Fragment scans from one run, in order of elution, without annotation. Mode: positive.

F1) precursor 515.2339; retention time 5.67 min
{"ions": [[115.006,296],[115.026,326],[143.017,1000],[144.018,252],[144.181,222],[167.092,237],[172.113,311],[217.982,207],[261.136,259],[266.031,200],[288.002,200],[291.189,296],[315.112,237],[317.165,193],[323.162,259],[375.208,415],[375.956,237],[385.126,481],[402.212,244],[408.202,193],[411.283,259],[465.089,244]]}

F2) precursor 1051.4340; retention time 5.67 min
{"ions": [[106.950,87],[226.950,108],[277.929,108],[323.161,103],[324.867,92],[339.122,90],[409.123,101],[409.755,94],[428.270,140],[515.086,113],[528.611,83],[537.390,1000],[538.398,689],[539.394,377],[540.392,90],[541.400,90],[601.078,106],[623.360,131],[708.311,97],[727.320,97],[847.896,97],[895.976,92]]}

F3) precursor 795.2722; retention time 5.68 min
{"ions": [[107.969,796],[128.957,778],[162.999,593],[312.120,593],[323.169,1000],[326.893,648],[343.073,630],[360.826,796],[363.147,685],[381.106,722],[389.965,722],[407.297,722],[537.385,815],[538.375,704],[539.408,648],[549.847,704],[563.757,833],[569.243,722],[613.146,796],[634.019,815],[727.369,704],[765.863,704]]}

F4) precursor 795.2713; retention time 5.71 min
{"ions": [[192.946,1000],[229.069,755],[300.936,963],[310.154,585],[314.138,585],[343.121,755],[354.005,736],[376.250,604],[382.857,585],[396.109,642],[397.151,831],[478.752,792],[478.961,924],[491.998,736],[521.816,623],[535.125,679],[571.082,831],[603.428,585],[616.755,963],[647.501,679],[674.052,660],[740.098,736]]}

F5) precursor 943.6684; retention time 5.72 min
{"ions": [[135.007,319],[235.081,372],[293.132,330],[310.158,564],[311.131,1000],[330.882,309],[343.136,287],[357.914,351],[431.072,500],[435.181,372],[435.213,489],[440.825,351],[473.857,319],[537.393,670],[553.352,447],[637.995,436],[654.703,309],[697.011,532],[712.062,330],[788.925,319],[811.326,404],[941.533,319]]}

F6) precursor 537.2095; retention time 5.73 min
{"ions": [[121.076,787],[133.979,623],[151.040,590],[158.853,1000],[195.045,541],[197.032,623],[197.955,426],[210.849,525],[219.065,819],[220.872,672],[223.935,672],[239.132,475],[241.913,541],[256.889,475],[278.164,721],[308.027,492],[309.849,492],[343.051,508],[419.098,459],[420.171,525],[508.476,656],[534.333,475]]}

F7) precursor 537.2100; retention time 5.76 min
{"ions": [[144.078,780],[160.037,720],[188.969,640],[192.128,800],[235.023,1000],[241.174,640],[260.962,680],[263.069,901],[276.911,1000],[309.859,880],[336.060,800],[353.940,780],[354.191,680],[357.834,820],[358.203,840],[386.115,640],[389.246,660],[463.211,960],[472.310,760],[488.331,620],[508.727,680],[534.365,740]]}

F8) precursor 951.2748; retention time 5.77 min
{"ions": [[156.947,95],[305.120,98],[311.224,91],[331.287,80],[339.943,82],[372.164,89],[382.669,102],[403.058,91],[426.492,132],[437.193,501],[438.200,228],[439.180,95],[468.822,87],[488.168,80],[489.163,93],[536.340,124],[537.392,1000],[538.398,369],[539.397,89],[569.764,85],[622.043,80],[685.711,91]]}

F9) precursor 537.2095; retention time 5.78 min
{"ions": [[107.967,678],[120.092,695],[145.023,627],[219.029,1000],[224.844,526],[230.112,577],[233.004,932],[243.184,695],[245.028,559],[259.905,593],[275.786,678],[280.849,542],[287.198,746],[290.066,542],[296.295,848],[298.144,577],[302.920,593],[321.882,661],[340.893,695],[369.202,577],[451.193,678],[520.987,746]]}

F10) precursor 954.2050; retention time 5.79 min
{"ions": [[120.990,42],[301.145,44],[301.698,45],[381.657,47],[437.197,114],[516.984,49],[537.392,1000],[538.042,49],[538.395,255],[539.388,86],[540.397,61],[868.311,43]]}

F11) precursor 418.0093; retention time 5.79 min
{"ions": [[105.074,376],[113.059,225],[115.055,229],[133.063,555],[134.069,211],[135.089,298],[143.076,202],[144.082,1000],[150.085,225],[168.080,243],[171.093,183],[185.109,830],[211.085,188],[238.120,202],[239.150,179],[241.999,229],[256.107,197],[282.155,344],[310.155,945],[311.156,335],[336.155,193],[373.143,216]]}

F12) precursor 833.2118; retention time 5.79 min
{"ions": [[96.081,426],[107.973,485],[252.122,307],[258.937,376],[288.113,346],[301.145,337],[301.954,356],[319.220,456],[322.871,416],[342.947,307],[343.117,307],[414.259,327],[473.115,485],[478.159,327],[517.137,346],[537.386,1000],[538.396,475],[539.372,287],[539.410,574],[540.649,277],[577.108,416],[660.631,277]]}

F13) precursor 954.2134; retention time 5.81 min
{"ions": [[106.971,65],[164.928,46],[289.172,57],[308.827,54],[329.240,53],[436.310,53],[437.189,44],[438.312,60],[448.833,54],[457.063,52],[464.887,50],[486.262,48],[518.175,45],[532.995,69],[537.392,1000],[538.397,266],[539.404,123],[662.055,50],[752.974,45],[788.583,53],[831.023,67],[904.988,50]]}

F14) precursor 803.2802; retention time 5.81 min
{"ions": [[233.086,48],[238.185,50],[462.047,41],[537.397,1000],[538.397,299],[538.475,45],[539.397,146],[540.423,41],[579.334,48],[644.996,46]]}

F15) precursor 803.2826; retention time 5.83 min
{"ions": [[159.893,60],[202.970,54],[233.101,69],[289.167,60],[299.886,68],[359.206,54],[369.156,83],[371.159,81],[410.073,60],[424.826,75],[427.842,54],[491.106,54],[517.116,60],[531.851,57],[537.393,1000],[538.397,469],[538.504,74],[539.400,121],[542.572,59],[654.793,54],[656.332,59],[699.198,59]]}

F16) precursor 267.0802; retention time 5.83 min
{"ions": [[98.959,53],[98.985,1000],[100.877,50],[101.061,87],[119.082,87],[185.129,94]]}

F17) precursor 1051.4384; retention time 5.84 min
{"ions": [[219.094,43],[245.112,42],[247.236,48],[316.184,49],[334.159,44],[403.154,45],[522.984,45],[536.036,42],[537.394,1000],[537.535,43],[537.683,53],[538.158,47],[538.397,326],[539.398,177]]}

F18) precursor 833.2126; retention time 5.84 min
{"ions": [[107.969,47],[190.046,47],[193.090,77],[226.947,55],[273.112,47],[296.134,47],[338.275,57],[343.121,69],[390.795,47],[398.075,53],[500.296,49],[536.949,49],[537.391,1000],[537.544,50],[537.595,59],[538.393,409],[539.404,166],[570.387,51],[624.792,54],[657.761,62],[682.225,53],[808.175,54]]}

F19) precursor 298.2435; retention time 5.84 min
{"ions": [[105.036,168],[126.958,168],[126.973,172],[149.061,176],[155.083,209],[158.192,264],[165.068,275],[167.044,205],[171.080,198],[183.088,260],[194.075,201],[210.069,220],[226.060,337],[227.063,194],[235.185,216],[242.028,176],[248.241,198],[253.049,406],[266.052,176],[269.081,1000],[281.079,956],[282.079,425]]}

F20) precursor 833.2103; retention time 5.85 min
{"ions": [[213.094,49],[242.929,40],[264.779,40],[275.115,51],[307.887,44],[312.992,58],[317.221,43],[320.879,49],[335.681,54],[428.859,45],[444.362,40],[448.433,40],[495.739,59],[537.392,1000],[537.457,40],[538.390,284],[539.401,111],[544.803,47],[562.968,42],[578.975,51]]}

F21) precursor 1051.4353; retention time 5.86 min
{"ions": [[257.977,46],[443.293,43],[537.392,1000],[538.397,295],[539.308,53],[539.392,187]]}

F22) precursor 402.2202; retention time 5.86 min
{"ions": [[102.090,147],[114.056,176],[123.043,179],[126.102,125],[127.047,135],[135.002,160],[141.020,125],[150.097,113],[164.992,103],[180.051,116],[187.110,154],[282.242,141],[283.078,129],[283.165,81],[283.264,1000],[284.266,439],[284.325,53],[286.191,85],[286.962,144],[295.077,119],[298.162,138],[344.183,88]]}

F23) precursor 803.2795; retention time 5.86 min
{"ions": [[135.011,88],[192.863,91],[233.089,81],[243.932,116],[291.196,116],[308.897,116],[326.954,84],[353.757,93],[355.890,114],[366.865,105],[373.171,81],[373.894,84],[389.206,186],[425.942,121],[442.945,146],[536.612,149],[537.267,161],[537.394,1000],[538.399,337],[539.397,105],[540.371,100],[585.126,135]]}

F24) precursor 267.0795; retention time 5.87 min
{"ions": [[98.984,1000],[99.089,130],[107.090,423],[142.083,244],[143.064,333],[203.027,203],[210.123,382]]}

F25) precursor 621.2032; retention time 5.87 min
{"ions": [[137.142,677],[158.848,721],[223.161,588],[240.952,1000],[266.989,456],[284.889,750],[313.278,750],[324.211,500],[330.972,647],[387.160,486],[409.147,486],[411.135,486],[425.174,456],[434.914,515],[540.395,794],[545.374,574],[547.278,471],[566.785,486],[574.158,486],[580.336,544],[595.338,544],[619.395,544]]}

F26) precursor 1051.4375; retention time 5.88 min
{"ions": [[537.393,1000],[538.395,377],[539.398,109]]}

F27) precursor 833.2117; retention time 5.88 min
{"ions": [[134.995,89],[222.908,93],[276.980,77],[286.073,66],[310.150,82],[321.197,75],[341.162,95],[359.115,100],[369.233,84],[412.050,84],[419.138,77],[419.999,68],[456.212,80],[493.358,104],[494.397,68],[529.920,80],[537.345,84],[537.393,1000],[537.474,86],[538.395,311],[560.873,68],[577.353,77]]}

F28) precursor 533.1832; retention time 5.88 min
{"ions": [[105.000,815],[107.965,692],[139.074,738],[143.028,754],[217.090,630],[224.993,338],[231.097,707],[234.160,1000],[241.214,707],[250.066,584],[282.138,584],[305.179,308],[330.947,507],[332.157,461],[372.152,692],[405.081,846],[469.322,954],[470.314,630],[473.310,615],[474.332,492],[487.513,430],[526.969,308]]}

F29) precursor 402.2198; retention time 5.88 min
{"ions": [[107.976,233],[152.919,82],[170.100,370],[225.103,267],[241.061,315],[250.967,260],[283.264,1000],[284.267,219],[350.269,390],[368.273,185],[386.259,233]]}

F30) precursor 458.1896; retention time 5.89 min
{"ions": [[136.916,203],[174.075,136],[204.968,136],[207.074,174],[217.982,165],[228.208,131],[230.139,1000],[231.145,131],[232.136,144],[273.174,144],[286.196,212],[287.199,212],[301.142,157],[301.795,174],[310.147,165],[342.264,335],[343.274,165],[362.169,157],[371.872,144],[372.153,161],[376.291,153],[377.659,136]]}

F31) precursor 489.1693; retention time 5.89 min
{"ions": [[165.122,821],[175.904,572],[216.129,643],[231.969,643],[238.277,929],[286.262,750],[304.172,696],[310.904,607],[319.192,786],[329.038,607],[343.143,661],[343.899,732],[345.040,643],[365.129,589],[383.144,750],[385.134,643],[387.869,911],[401.196,625],[401.809,1000],[411.356,661],[419.188,947],[425.310,679]]}

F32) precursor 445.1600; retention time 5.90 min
{"ions": [[111.987,889],[133.068,1000],[137.859,889],[149.017,578],[150.071,422],[216.964,733],[219.100,667],[257.080,1000],[258.105,867],[284.074,978],[359.153,756],[365.148,445],[366.157,934],[405.171,733],[413.332,1000],[425.137,111],[427.077,578],[435.201,778],[436.834,111],[437.176,867],[443.285,356],[443.327,934]]}

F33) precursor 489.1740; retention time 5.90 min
{"ions": [[153.903,680],[154.989,840],[164.923,660],[180.043,680],[190.889,820],[219.991,680],[254.994,740],[258.761,980],[286.993,920],[301.163,1000],[365.148,920],[374.067,840],[375.150,780],[401.169,740],[402.180,860],[408.209,720],[417.166,960],[419.159,820],[420.191,840],[438.175,840],[475.903,920],[487.333,1000]]}

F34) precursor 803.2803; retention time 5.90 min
{"ions": [[180.046,147],[189.106,161],[241.910,165],[246.198,133],[278.898,151],[311.919,125],[371.174,168],[394.850,136],[403.854,168],[478.825,122],[497.203,151],[508.840,125],[537.393,1000],[538.401,287],[540.390,151],[567.141,125],[572.757,172],[597.983,143],[636.085,133],[648.336,154],[747.022,125],[801.490,688]]}

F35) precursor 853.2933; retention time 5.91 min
{"ions": [[107.965,495],[169.030,473],[239.117,398],[270.984,452],[282.740,441],[288.915,408],[288.976,473],[336.265,419],[337.096,548],[358.158,441],[371.156,430],[382.342,527],[494.114,484],[513.089,527],[537.395,1000],[538.412,376],[539.401,366],[540.432,398],[543.165,538],[569.105,484],[600.770,376],[851.283,419]]}

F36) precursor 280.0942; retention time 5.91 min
{"ions": [[109.066,278],[110.060,414],[136.109,271],[138.985,361],[145.102,263],[147.084,323],[150.089,819],[151.089,120],[152.112,496],[160.972,278],[182.127,316],[193.002,68],[194.080,436],[195.090,782],[195.122,75],[224.132,1000],[225.128,248],[250.148,323],[251.153,150],[257.080,233],[267.064,226]]}

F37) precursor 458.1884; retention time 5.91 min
{"ions": [[129.987,391],[132.072,424],[169.984,337],[172.131,304],[174.071,326],[230.134,348],[237.035,348],[239.071,315],[268.863,413],[287.209,522],[295.833,348],[299.177,370],[329.244,359],[331.751,500],[341.045,391],[342.260,1000],[353.121,337],[353.173,337],[356.130,435],[371.155,500],[372.172,370],[373.140,304]]}

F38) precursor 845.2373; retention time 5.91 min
{"ions": [[135.004,653],[140.970,379],[251.097,258],[327.181,314],[330.252,314],[333.210,298],[343.132,331],[361.113,484],[371.167,274],[484.232,290],[499.104,411],[505.773,427],[508.126,258],[537.392,1000],[591.174,387],[625.215,323],[630.391,290],[645.031,274],[660.765,444],[667.916,298],[685.545,274],[772.569,290]]}

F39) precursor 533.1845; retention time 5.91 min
{"ions": [[105.000,702],[123.013,88],[142.948,754],[143.017,702],[243.939,579],[250.155,579],[250.180,667],[258.899,474],[267.061,684],[278.805,526],[281.821,456],[315.190,684],[319.185,772],[322.053,491],[364.282,667],[369.286,649],[371.178,579],[431.092,790],[452.412,386],[478.111,719],[483.042,1000],[531.140,456]]}

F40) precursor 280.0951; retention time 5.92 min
{"ions": [[108.083,397],[119.087,571],[136.072,242],[137.093,342],[145.097,335],[150.091,584],[150.918,311],[151.087,273],[152.082,248],[152.111,342],[153.080,298],[153.109,248],[171.969,242],[178.121,255],[183.855,248],[194.076,410],[195.090,783],[196.091,273],[224.127,1000],[225.134,428],[239.074,248],[265.146,273]]}

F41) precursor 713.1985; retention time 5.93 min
{"ions": [[112.050,774],[129.984,1000],[134.995,736],[142.083,831],[180.888,944],[199.093,717],[254.762,736],[270.975,981],[271.155,604],[372.156,736],[375.208,604],[399.137,887],[400.944,623],[406.165,680],[460.094,698],[481.241,849],[499.709,755],[507.767,604],[548.052,736],[613.940,736],[641.341,698],[705.385,604]]}

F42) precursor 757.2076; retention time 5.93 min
{"ions": [[107.967,600],[135.016,640],[257.128,600],[257.971,667],[258.953,547],[273.132,733],[308.034,760],[309.195,427],[311.077,467],[358.143,560],[371.167,1000],[401.095,547],[407.179,573],[423.809,467],[436.223,467],[489.859,573],[495.190,480],[499.331,507],[537.394,480],[550.725,467],[579.297,440],[637.331,480]]}

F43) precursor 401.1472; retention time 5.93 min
{"ions": [[95.974,561],[107.070,697],[107.967,591],[121.964,485],[123.121,697],[125.959,864],[133.066,773],[137.133,621],[184.985,546],[256.740,76],[283.257,1000],[297.287,743],[315.007,697],[331.106,454]]}

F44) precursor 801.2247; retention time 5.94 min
{"ions": [[143.019,466],[158.974,505],[199.090,301],[224.940,476],[226.953,320],[266.122,476],[288.918,311],[290.083,320],[305.152,311],[314.184,359],[316.191,340],[373.829,427],[407.186,1000],[408.174,301],[433.816,408],[464.720,301],[494.836,398],[524.884,427],[537.393,699],[538.390,340],[554.383,301],[590.110,301]]}

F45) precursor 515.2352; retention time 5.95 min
{"ions": [[104.998,302],[115.020,353],[119.015,336],[143.016,1000],[144.018,445],[145.015,252],[158.929,479],[160.090,252],[161.061,370],[184.106,361],[269.153,319],[280.863,177],[280.916,294],[292.900,420],[295.707,361],[306.056,403],[346.792,311],[371.144,294],[383.071,395],[407.189,235],[439.242,185],[453.162,294]]}

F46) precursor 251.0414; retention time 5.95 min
{"ions": [[105.071,859],[105.092,258],[133.070,1000],[134.065,375],[135.078,414],[145.049,133],[166.995,289],[184.112,359],[223.125,367],[236.120,141]]}

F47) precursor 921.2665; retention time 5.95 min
{"ions": [[259.925,57],[274.268,68],[301.923,56],[340.935,57],[344.690,57],[359.066,54],[371.148,54],[407.184,1000],[408.186,193],[408.238,61],[409.187,95],[429.948,64],[439.998,62],[537.392,533],[538.398,151],[553.310,72],[565.005,72],[565.601,64],[677.982,147],[701.031,64],[789.991,91],[854.684,57]]}

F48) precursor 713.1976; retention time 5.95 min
{"ions": [[158.019,631],[169.082,807],[194.034,842],[200.105,666],[220.940,649],[234.864,649],[237.105,842],[278.855,772],[284.296,1000],[287.147,719],[309.173,807],[309.881,737],[372.165,702],[383.145,719],[394.190,754],[419.220,772],[445.135,684],[473.194,649],[517.161,702],[524.752,719],[526.235,807],[644.925,666]]}

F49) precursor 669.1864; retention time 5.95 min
{"ions": [[133.062,780],[139.074,746],[155.061,628],[162.941,797],[200.102,1000],[215.089,882],[221.224,763],[229.108,729],[234.194,830],[311.291,644],[349.034,746],[357.130,644],[371.159,1000],[407.185,814],[419.216,848],[437.155,797],[464.261,644],[537.393,661],[537.872,746],[539.022,644],[643.037,729],[655.420,661]]}

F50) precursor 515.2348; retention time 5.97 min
{"ions": [[104.998,185],[115.026,315],[120.020,195],[128.140,230],[133.028,230],[133.062,240],[143.018,1000],[149.058,135],[161.031,245],[166.954,160],[210.095,170],[245.031,185],[255.093,235],[283.192,140],[307.719,145],[327.927,145],[376.230,130],[377.064,190],[433.008,140],[448.302,180],[453.280,170],[493.800,135]]}

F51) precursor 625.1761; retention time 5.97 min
{"ions": [[128.034,849],[142.061,849],[155.068,773],[171.065,717],[183.103,849],[188.073,1000],[199.097,830],[200.100,660],[201.951,755],[213.111,660],[214.121,698],[230.112,717],[283.849,660],[287.141,755],[315.204,679],[371.167,698],[377.196,981],[427.171,717],[561.241,698],[568.901,981],[580.595,736],[604.332,773]]}

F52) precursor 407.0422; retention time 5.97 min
{"ions": [[120.042,326],[133.067,430],[142.102,89],[144.080,1000],[147.010,230],[154.037,237],[157.047,407],[159.997,311],[172.118,200],[197.062,193],[197.140,341],[209.118,252],[215.063,289],[217.078,252],[234.989,259],[283.256,304],[296.138,304],[297.146,244],[339.213,326]]}

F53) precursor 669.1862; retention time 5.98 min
{"ions": [[156.076,729],[171.021,745],[215.095,678],[271.136,610],[273.148,1000],[310.161,763],[320.872,729],[323.151,610],[324.838,729],[344.139,695],[347.170,695],[371.171,661],[372.103,661],[400.884,729],[407.719,813],[419.208,593],[423.997,610],[528.113,508],[533.211,542],[533.620,526],[565.095,542],[629.347,695]]}

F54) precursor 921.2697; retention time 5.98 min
{"ions": [[164.972,211],[175.994,230],[193.001,230],[256.962,239],[330.961,249],[341.937,235],[407.181,1000],[408.181,230],[433.948,211],[456.136,239],[537.385,704],[538.398,310],[565.976,394],[637.974,211],[657.953,244],[665.686,239],[677.976,502],[679.296,249],[709.016,239],[769.964,230],[789.990,761],[864.446,258]]}

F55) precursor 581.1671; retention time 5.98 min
{"ions": [[111.056,741],[159.074,815],[183.098,963],[186.088,759],[190.019,759],[191.082,908],[200.097,741],[211.083,759],[227.055,815],[262.098,815],[273.122,815],[303.138,889],[315.172,871],[386.193,834],[405.151,741],[417.482,778],[439.184,741],[447.115,852],[469.239,1000],[510.300,815],[543.216,926],[552.450,834]]}

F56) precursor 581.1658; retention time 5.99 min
{"ions": [[111.045,470],[133.986,390],[141.050,460],[142.060,500],[144.044,390],[155.071,1000],[186.086,700],[188.070,420],[192.910,430],[227.121,390],[230.109,450],[242.954,600],[243.121,650],[244.128,630],[287.152,430],[346.880,420],[347.165,390],[358.150,450],[372.875,390],[419.179,420],[430.951,430],[581.170,520]]}

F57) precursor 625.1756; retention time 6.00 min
{"ions": [[125.058,605],[135.011,1000],[140.960,579],[155.061,526],[188.887,724],[264.180,671],[308.981,474],[315.161,631],[335.120,513],[343.371,710],[353.169,434],[357.143,434],[371.175,645],[384.927,566],[405.199,500],[442.522,461],[452.234,619],[475.070,803],[534.967,513],[538.370,447],[621.435,619],[623.394,500]]}

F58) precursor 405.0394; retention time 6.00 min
{"ions": [[115.053,383],[131.074,342],[133.066,450],[142.078,333],[144.082,1000],[145.082,400],[149.073,308],[158.072,300],[161.101,308],[192.073,267],[217.084,233],[228.027,333],[259.155,292],[278.128,242],[284.263,358],[285.057,250],[285.276,350],[296.141,358],[341.232,275],[361.181,250],[388.143,300],[403.238,258]]}

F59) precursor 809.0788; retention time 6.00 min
{"ions": [[133.080,296],[142.064,218],[144.083,1000],[158.094,279],[198.834,262],[217.089,374],[226.953,224],[235.789,218],[347.221,224],[360.179,224],[371.178,274],[405.181,235],[440.887,207],[475.096,218],[520.138,212],[532.806,207],[537.397,268],[538.397,369],[539.377,251],[540.390,251],[599.365,229],[766.330,268]]}

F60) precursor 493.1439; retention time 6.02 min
{"ions": [[111.040,622],[128.945,586],[142.055,537],[147.118,525],[168.802,573],[171.065,1000],[227.126,561],[244.116,537],[247.085,537],[247.836,634],[265.145,537],[286.959,598],[314.035,561],[351.118,525],[365.155,537],[389.175,549],[393.048,598],[405.202,659],[437.202,573],[446.159,537],[475.941,598],[491.229,610]]}

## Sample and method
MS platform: maXis
Preparation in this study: Compounds diluted from 10 mM DMSO stock to 10 µM in methanol; Kinetex C18 column, 7 min water-acetonitrile gradient with 0.1% formic acid; maXis qTOF, positive ESI, data-dependent MS/MS.
Run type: standard
Material: natural product library compound MLS001049018
Method: Bruker maXis qTOF, positive ESI, C18 reversed phase LC-MS/MS
Data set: NIH Natural Products Library
